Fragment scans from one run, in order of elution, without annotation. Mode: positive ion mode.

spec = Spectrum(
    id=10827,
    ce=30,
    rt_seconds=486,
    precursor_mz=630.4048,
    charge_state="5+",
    msms=[(334.7270, 77), (587.5786, 48), (588.1797, 45), (630.4086, 100), (746.5612, 46), (816.6192, 42)]
)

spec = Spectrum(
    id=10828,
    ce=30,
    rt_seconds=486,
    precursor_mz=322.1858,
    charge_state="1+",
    msms=[(55.0421, 73), (106.5730, 71), (121.7903, 69), (128.5463, 60), (168.6197, 71), (246.3128, 61), (274.7779, 100)]
)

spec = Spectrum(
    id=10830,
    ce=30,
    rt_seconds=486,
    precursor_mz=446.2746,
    msms=[(88.1121, 100), (188.7557, 53), (228.0802, 67)]
)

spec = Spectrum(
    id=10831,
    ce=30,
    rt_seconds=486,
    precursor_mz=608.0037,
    msms=[(69.0332, 46), (94.0058, 47), (105.9138, 46), (184.0732, 100), (501.7079, 55), (587.7928, 64)]
)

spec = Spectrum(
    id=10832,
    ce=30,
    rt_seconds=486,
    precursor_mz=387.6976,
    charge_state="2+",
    msms=[(88.1118, 100), (127.2677, 50), (133.5128, 47), (237.2551, 49), (243.6740, 44), (251.4870, 42), (708.8032, 50)]
)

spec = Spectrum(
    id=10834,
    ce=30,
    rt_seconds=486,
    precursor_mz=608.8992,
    msms=[(112.8237, 96), (160.4175, 83), (463.9598, 100)]
)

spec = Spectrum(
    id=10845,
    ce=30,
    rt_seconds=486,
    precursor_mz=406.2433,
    msms=[(72.8347, 88), (75.0271, 99), (76.5223, 93), (171.2968, 95), (183.9117, 100)]
)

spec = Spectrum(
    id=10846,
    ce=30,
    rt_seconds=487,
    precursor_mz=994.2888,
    msms=[(123.1165, 36), (159.0656, 8), (166.1595, 25), (202.1073, 45), (216.1225, 100), (284.1846, 15), (285.1826, 31), (298.2023, 8), (324.2179, 12), (325.7235, 9), (367.2603, 10), (391.7427, 9), (485.2898, 20), (533.8339, 12)]
)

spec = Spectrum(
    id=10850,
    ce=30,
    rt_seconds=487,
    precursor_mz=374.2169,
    msms=[(55.9442, 94), (88.1118, 100), (339.7839, 90), (361.3834, 95)]
)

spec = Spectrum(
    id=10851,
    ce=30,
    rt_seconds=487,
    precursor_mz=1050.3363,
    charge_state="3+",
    msms=[(216.1231, 22), (255.5710, 8), (285.1845, 17), (367.2607, 12), (499.3041, 13), (568.3610, 9), (911.9360, 13), (949.9366, 9), (979.3038, 9), (1050.3450, 100), (1076.1223, 8), (1483.9158, 12), (1550.9474, 8), (1718.0609, 9)]
)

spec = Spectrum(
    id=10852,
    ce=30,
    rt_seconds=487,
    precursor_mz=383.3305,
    msms=[(54.8437, 21), (61.7436, 22), (62.5821, 25), (95.3477, 25), (106.1741, 26), (202.4767, 27), (283.3950, 24), (358.7404, 26), (383.3300, 100)]
)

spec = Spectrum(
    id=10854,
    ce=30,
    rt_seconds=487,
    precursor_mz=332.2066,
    msms=[(57.5279, 77), (72.6930, 82), (93.3942, 64), (122.1328, 71), (169.0866, 100), (186.4767, 71)]
)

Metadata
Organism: Caenorhabditis elegans
Mass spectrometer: Thermo Orbitrap ID-X Tribrid
Study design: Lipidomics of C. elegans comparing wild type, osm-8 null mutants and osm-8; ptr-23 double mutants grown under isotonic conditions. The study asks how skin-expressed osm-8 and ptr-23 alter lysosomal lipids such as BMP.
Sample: time: day 1 adult; genotype: osm-8(dr170) ptr-23(dr180) double mutant; medium: NGM plates with OP50, 51 mM NaCl; method: positive mode lipidomics, C18; material: whole worms (day 1 adults)
Dataset: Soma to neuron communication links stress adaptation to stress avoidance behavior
